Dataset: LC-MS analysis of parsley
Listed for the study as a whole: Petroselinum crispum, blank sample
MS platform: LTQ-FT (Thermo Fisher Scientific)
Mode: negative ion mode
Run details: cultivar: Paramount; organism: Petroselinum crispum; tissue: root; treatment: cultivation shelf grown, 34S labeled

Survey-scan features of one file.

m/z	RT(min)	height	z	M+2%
1013.3304	44.73	1.8e4	1	-
565.1561	44.76	5.5e4	1	-
611.1618	44.76	3.9e4	1	-
593.2087	44.76	3.1e4	1	-
1059.3373	44.76	1.6e4	1	-
591.0826	44.79	7.1e4	1	5
431.0984	44.79	3.8e4	1	-
641.2452	44.79	2.0e4	1	-
687.2502	44.79	1.9e4	1	-
453.1403	44.79	1.7e4	-	-
549.2555	44.83	4.1e4	1	-
549.2193	44.83	3.1e4	1	-
781.2305	44.83	2.7e4	1	-
833.2877	44.83	1.8e4	1	-
494.1517	44.86	1.7e4	-	-
567.1720	44.86	1.7e4	1	-
755.2604	44.86	1.6e4	1	-
665.3025	44.86	1.4e4	-	-
551.2714	44.86	1.3e4	-	-
649.1410	44.86	1.3e4	1	-
863.3194	44.90	5.9e4	1	-
431.1561	44.90	4.5e4	1	-
443.1924	44.90	3.4e4	1	-
553.2293	44.90	2.4e4	1	-
471.1508	44.90	1.7e4	1	-
497.2241	44.90	1.4e4	-	-
573.1829	44.93	1.7e4	1	-
477.1614	44.93	1.3e4	-	-
687.2294	44.96	5.1e4	1	-
479.1198	44.96	3.9e4	1	-
643.2610	44.96	2.3e4	1	-
503.2139	44.96	1.8e4	-	-
781.1835	44.96	1.4e4	1	-
525.1829	44.96	1.3e4	-	-
549.1829	44.96	1.3e4	-	-
801.2617	45.00	2.9e4	1	-
901.3006	45.00	2.8e4	1	-
614.2014	45.00	1.3e4	-	-
627.2297	45.00	1.3e4	1	-
617.2090	45.03	5.6e4	1	-
907.3161	45.03	1.8e4	1	-
141.0404	45.03	1.3e4	-	-
823.1947	45.06	6.7e4	1	10
1099.3692	45.06	5.1e4	1	18
705.1711	45.06	3.1e4	-	-
515.1775	45.06	2.6e4	1	-
633.2406	45.06	1.8e4	1	-
705.2108	45.06	1.7e4	-	-
1365.3846	45.06	1.4e4	1	-
661.1990	45.10	3.5e4	1	-
615.1933	45.10	2.6e4	1	-
573.2560	45.10	2.1e4	1	-
417.1769	45.10	2.0e4	-	-
1281.3396	45.10	1.3e4	1	-
485.2244	45.14	2.9e4	-	-
939.2789	45.14	2.1e4	1	-
181.0713	45.14	1.8e4	-	-
181.0719	45.14	1.6e4	-	-
1169.4176	45.14	1.5e4	1	-
419.1924	45.17	1.9e4	1	-
875.3199	45.17	1.5e4	1	-
453.1404	45.21	3.8e4	1	-
463.2187	45.21	2.5e4	-	-
635.1620	45.21	1.6e4	-	-
601.2148	45.21	1.5e4	-	-
565.1934	45.24	2.1e4	1	-
665.1369	45.24	1.5e4	-	-
643.2248	45.24	1.5e4	-	-
565.1564	45.27	6.0e4	1	-
1033.2853	45.27	3.4e4	1	17
617.2239	45.27	3.1e4	1	-
579.1721	45.27	1.4e4	-	-
975.2434	45.31	5.9e4	1	-
1139.2922	45.31	4.6e4	1	-
1269.3403	45.31	4.6e4	1	26
937.2993	45.31	1.9e4	-	-
709.0719	45.31	1.7e4	-	-
1143.3574	45.35	7.2e4	1	-
853.2481	45.35	6.0e4	2	-
916.2398	45.35	4.0e4	-	-
690.9440	45.35	3.7e4	-	-
1135.3221	45.35	3.5e4	2	-
1198.3126	45.35	3.4e4	1	-
866.2393	45.35	2.9e4	-	-
563.1239	45.35	2.7e4	1	-
839.2162	45.35	2.5e4	-	-
909.3052	45.35	2.4e4	-	-
1136.8262	45.35	2.1e4	-	-
552.7498	45.35	1.4e4	-	-
121.8312	45.35	1.3e4	-	-
1125.8863	45.38	4.5e4	-	-
847.7233	45.38	4.3e4	-	-
610.1369	45.38	4.2e4	-	-
995.3058	45.38	4.0e4	1	-
1148.3104	45.38	3.2e4	2	-
845.0850	45.38	2.6e4	-	-
520.3404	45.38	2.1e4	-	-
481.7808	45.38	1.9e4	-	-
558.5878	45.38	1.8e4	-	-
1118.8888	45.38	1.7e4	-	-
1124.1284	45.42	6.3e4	-	-
1120.6295	45.42	6.2e4	-	-
1315.6755	45.42	5.9e4	-	-
677.0259	45.42	5.8e4	-	-
748.6505	45.42	5.1e4	-	-
1127.6502	45.42	5.0e4	-	-
690.9568	45.42	4.4e4	-	-
552.7612	45.42	4.2e4	-	-
667.1518	45.42	4.1e4	-	-
1190.2835	45.42	3.7e4	-	-
693.1767	45.42	3.4e4	-	-
789.6616	45.42	3.2e4	-	-
520.7168	45.42	2.9e4	-	-
1354.0166	45.42	2.8e4	-	-
520.2151	45.42	2.5e4	-	-
480.1746	45.42	2.1e4	-	-
425.2109	45.42	1.8e4	-	-
610.1301	45.42	1.7e4	-	-
516.7308	45.42	1.6e4	-	-
981.3264	45.46	6.1e4	-	-
483.7233	45.46	3.6e4	-	-
1343.9067	45.46	2.7e4	-	-
566.1481	45.46	2.4e4	-	-
674.4887	45.46	2.2e4	-	-
921.2657	45.46	2.0e4	-	-
917.2420	45.46	1.8e4	-	-
450.2253	45.46	1.7e4	-	-
745.5494	45.46	1.7e4	-	-
1127.7214	45.46	1.5e4	2	-
750.2107	45.49	6.8e4	-	-
1316.0109	45.49	4.8e4	1	-
916.7411	45.49	4.6e4	-	-
846.0779	45.49	3.9e4	-	-
1128.2466	45.49	3.8e4	-	-
847.0734	45.49	3.7e4	-	-
839.1749	45.49	3.3e4	-	-
518.0940	45.49	3.1e4	-	-
450.5071	45.49	3.1e4	-	-
1053.3491	45.49	2.9e4	1	-
1127.3341	45.49	2.6e4	1	-
519.5895	45.49	2.5e4	2	-
564.2791	45.49	2.0e4	-	-
527.0772	45.49	2.0e4	-	-
627.1279	45.49	1.9e4	-	-
449.3823	45.49	1.8e4	-	-
449.9441	45.49	1.8e4	-	-
959.6917	45.53	5.8e4	-	-
1316.3443	45.53	4.7e4	-	-
653.1356	45.53	4.0e4	-	-
1177.3006	45.53	3.7e4	-	-
1316.6790	45.53	3.5e4	-	-
841.1355	45.53	2.7e4	-	-
1381.8836	45.53	2.6e4	-	-
562.5155	45.53	2.5e4	-	-
1315.3433	45.53	2.3e4	-	-
519.9646	45.53	2.0e4	-	-
345.4751	45.53	1.8e4	-	-
1172.3432	45.53	1.7e4	1	-
614.1960	45.56	5.1e4	-	-
552.7780	45.56	3.6e4	-	-
966.1310	45.56	3.4e4	-	-
518.8406	45.56	3.3e4	-	-
516.2364	45.56	2.7e4	-	-
1256.3350	45.56	2.6e4	1	-
982.3288	45.56	2.6e4	-	-
325.1672	45.56	2.1e4	-	-
480.8159	45.56	1.9e4	-	-
520.9681	45.56	1.7e4	-	-
448.5424	45.56	1.7e4	-	-
611.6103	45.56	1.5e4	-	-
694.1808	45.56	1.5e4	-	-
1127.8383	45.56	1.5e4	2	-
609.1284	45.60	6.8e4	-	-
560.3266	45.60	5.0e4	-	-
1198.8130	45.60	4.7e4	-	-
1127.2191	45.60	3.9e4	-	-
1191.2853	45.60	3.8e4	-	-
483.0743	45.60	3.5e4	-	-
479.8546	45.60	3.5e4	-	-
1348.9412	45.60	3.2e4	-	-
560.7630	45.60	2.9e4	-	-
859.2295	45.60	2.9e4	-	-
480.4949	45.60	2.6e4	-	-
949.2257	45.60	2.5e4	-	-
559.8909	45.60	2.1e4	-	-
450.7891	45.60	1.8e4	-	-
451.0716	45.60	1.7e4	-	-
368.5101	45.60	1.7e4	-	-
562.0763	45.63	7.7e4	-	-
562.9554	45.63	7.4e4	-	-
614.7437	45.63	7.2e4	-	-
516.9778	45.63	7.1e4	-	-
747.0969	45.63	6.5e4	-	-
612.6512	45.63	6.4e4	-	-
967.4294	45.63	6.3e4	-	-
561.2001	45.63	5.7e4	-	-
979.3111	45.63	5.6e4	1	-
1122.3761	45.63	5.1e4	-	-
563.8371	45.63	4.9e4	-	-
675.7549	45.63	4.8e4	-	-
518.4669	45.63	4.6e4	-	-
481.1373	45.63	4.5e4	-	-
614.1713	45.63	4.5e4	-	-
690.9358	45.63	4.3e4	-	-
751.7773	45.63	3.3e4	-	-
615.7954	45.63	2.9e4	-	-
561.6379	45.63	2.7e4	-	-
559.4557	45.63	2.7e4	-	-
509.2243	45.63	2.6e4	-	-
564.7218	45.63	2.5e4	-	-
960.9730	45.63	2.1e4	-	-
749.4296	45.63	1.8e4	-	-
517.5971	45.63	1.8e4	-	-
368.5064	45.63	1.6e4	-	-
345.4786	45.63	1.6e4	-	-
325.1562	45.63	1.4e4	-	-
614.1851	45.67	4.9e4	-	-
673.2275	45.67	4.9e4	-	-
610.5729	45.67	4.7e4	-	-
1409.3046	45.67	3.9e4	2	-
613.6957	45.67	3.7e4	-	-
482.1038	45.67	3.2e4	-	-
1105.5163	45.67	2.9e4	-	-
502.5172	45.67	2.9e4	-	-
671.9707	45.67	2.7e4	-	-
517.3493	45.67	2.5e4	-	-
1129.4190	45.67	2.2e4	-	-
963.5449	45.67	2.1e4	-	-
909.7367	45.67	1.7e4	-	-
448.2631	45.67	1.6e4	-	-
750.9933	45.67	1.5e4	-	-
1129.7969	45.71	7.3e4	-	-
1191.8087	45.71	2.9e4	2	-
1341.3595	45.71	2.9e4	2	-
840.1542	45.71	2.6e4	-	-
1185.2935	45.71	2.2e4	2	-
345.4860	45.71	1.8e4	-	-
957.1395	45.71	1.8e4	-	-
1153.7395	45.71	1.3e4	2	-
1135.3244	45.75	3.3e4	2	-
552.7711	45.75	3.2e4	-	-
121.8313	45.75	1.9e4	-	-
563.1529	45.75	1.8e4	-	-
325.1627	45.75	1.5e4	-	-
552.7827	45.75	1.3e4	-	-
625.2135	45.78	6.8e4	1	-
1059.2843	45.78	6.1e4	2	-
609.1582	45.78	4.1e4	1	-
1143.3596	45.78	3.5e4	1	-
853.2495	45.78	3.4e4	2	-
609.1627	45.78	3.0e4	1	-
609.1189	45.78	2.0e4	-	-
368.5178	45.78	1.9e4	-	-
609.1709	45.78	1.6e4	-	-
983.3431	45.78	1.6e4	-	-
677.1334	45.78	1.5e4	-	-
383.1349	45.82	7.3e4	1	-
427.1245	45.82	3.6e4	-	-
855.2575	45.82	3.2e4	1	-
1007.3418	45.82	2.9e4	-	-
489.1981	45.82	2.7e4	-	-
1093.2502	45.82	2.4e4	-	-
1175.3478	45.82	2.2e4	-	-
801.2627	45.82	1.6e4	-	-
781.2203	45.87	1.7e4	-	-
529.0992	45.91	2.7e4	1	-
781.1831	45.91	1.3e4	-	-
607.2971	45.94	3.2e4	1	-
829.2571	45.94	2.2e4	1	-
565.1930	45.94	1.7e4	-	-
181.0718	45.94	1.4e4	-	-
655.2459	45.94	1.4e4	-	-
675.2143	45.94	1.3e4	-	-
1142.2983	45.98	2.9e4	2	-
791.2782	45.98	1.7e4	-	-
681.0043	45.98	1.4e4	-	-
860.2209	46.01	7.0e4	2	-
413.1454	46.01	3.9e4	1	-
459.1511	46.01	2.3e4	1	-
457.1354	46.01	1.8e4	-	-
593.2089	46.08	6.5e4	1	-
1051.2974	46.08	4.5e4	1	19
1069.3588	46.08	3.4e4	1	28
614.2064	46.08	1.7e4	-	-
445.2082	46.08	1.7e4	-	-
1187.3725	46.08	1.5e4	-	-
1157.8048	46.12	3.3e4	1	-
1172.3082	46.12	3.2e4	2	-
565.1568	46.12	1.9e4	-	-
1267.4337	46.12	1.3e4	1	-
1297.4438	46.15	7.0e4	1	21
727.1726	46.15	5.4e4	1	-
722.1934	46.15	3.6e4	1	-
1223.2896	46.15	1.9e4	1	52
1316.3550	46.15	1.6e4	1	-
1250.3090	46.15	1.4e4	1	-
875.2272	46.15	1.3e4	2	-
883.2422	46.19	5.9e4	1	16
1281.3906	46.19	4.0e4	1	-
629.1281	46.19	3.0e4	-	-
619.1669	46.23	3.1e4	1	-
695.2194	46.23	3.0e4	-	-
601.1777	46.26	3.7e4	-	-
877.2412	46.26	1.5e4	-	-
571.1676	46.26	1.5e4	-	-
1081.3595	46.30	3.5e4	1	41
727.2240	46.30	3.0e4	1	-
507.2085	46.30	2.7e4	-	-
489.1979	46.34	5.9e4	1	-
853.2321	46.34	2.6e4	1	-
497.2243	46.34	2.0e4	1	-
605.1879	46.34	2.0e4	1	-
1053.3481	46.34	1.8e4	-	-
891.1833	46.37	2.1e4	1	-
485.1667	46.37	1.4e4	-	-
811.1939	46.40	2.2e4	1	-
743.3238	46.40	2.2e4	2	-
665.1361	46.40	2.1e4	1	-
227.0773	46.40	1.3e4	-	-
657.2188	46.44	4.2e4	1	-
655.2031	46.44	1.9e4	-	-
873.2987	46.44	1.9e4	-	-
505.2293	46.44	1.5e4	-	-
614.1749	46.44	1.4e4	-	-
327.0346	46.47	5.1e4	1	-
977.3219	46.47	2.4e4	1	-
1251.3814	46.50	6.1e4	1	27
963.3166	46.50	2.3e4	1	-
721.1984	46.50	2.0e4	-	-
701.2086	46.54	6.5e4	1	11
733.2347	46.54	4.1e4	1	-
750.2256	46.54	2.9e4	1	-
1015.2738	46.54	1.7e4	-	-
379.0671	46.54	1.4e4	-	-
1067.3084	46.54	1.3e4	-	-
661.2718	46.54	1.2e4	-	-
1295.3710	46.58	3.8e4	1	27
719.2191	46.58	3.4e4	1	-
690.9624	46.58	2.5e4	-	-
593.1383	46.58	2.4e4	-	-
816.2726	46.58	2.2e4	1	-
614.1892	46.58	2.1e4	-	-
1316.3545	46.58	1.8e4	1	-
688.2160	46.58	1.8e4	1	-
821.2513	46.58	1.8e4	1	-
1267.3747	46.58	1.7e4	1	-
1187.2380	46.58	1.6e4	-	-
1381.8914	46.58	1.5e4	-	-
557.2242	46.58	1.4e4	-	-
674.2173	46.58	1.4e4	-	-
1233.2598	46.58	1.3e4	1	-
723.2070	46.58	1.3e4	-	-
693.0760	46.58	1.3e4	-	-
722.1930	46.62	4.0e4	1	-
639.1364	46.62	2.6e4	1	-
552.7673	46.62	1.9e4	-	-
1383.3890	46.62	1.8e4	1	53
687.2051	46.62	1.8e4	1	19
1223.2900	46.62	1.6e4	-	-
1105.5239	46.62	1.5e4	-	-
982.2368	46.62	1.4e4	-	-
789.6702	46.62	1.4e4	-	-
1250.3080	46.62	1.2e4	-	-
727.1724	46.65	6.2e4	1	-
1167.4535	46.65	3.0e4	1	-
1187.2663	46.65	3.0e4	1	-
552.7861	46.65	1.4e4	-	-
973.2276	46.69	3.7e4	1	-
1207.3750	46.69	2.2e4	1	-
614.1950	46.69	1.6e4	-	-
595.2970	46.69	1.5e4	-	-
981.2333	46.71	2.7e4	-	-
983.2492	46.71	2.6e4	-	-
1085.3752	46.71	1.5e4	1	-
1043.3641	46.71	1.3e4	-	-
491.2134	46.74	2.6e4	1	-
589.1200	46.74	2.6e4	-	-
623.2554	46.74	2.3e4	-	-
387.0722	46.74	2.0e4	-	-
379.0672	46.77	2.5e4	-	-
1107.2118	46.77	1.9e4	1	-
581.1880	46.80	1.4e4	1	-
389.0877	46.80	1.3e4	-	-
463.2551	46.83	5.6e4	1	-
883.3033	46.83	3.8e4	1	16
563.1985	46.83	2.6e4	1	-
593.2818	46.83	1.4e4	-	-
513.0513	46.86	4.7e4	1	-
1029.2174	46.90	3.0e4	1	-
577.2872	46.90	2.1e4	-	-
552.1463	46.90	1.4e4	-	-
673.2140	46.93	3.0e4	-	-
489.1980	46.93	2.8e4	-	-
1163.2032	46.93	2.4e4	1	-
735.2143	46.93	1.8e4	-	-
748.0579	46.93	1.6e4	-	-
608.1597	46.93	1.5e4	-	-
1323.3636	46.93	1.3e4	1	-
1213.2924	46.96	7.6e4	1	19
1337.3803	46.96	3.9e4	1	27
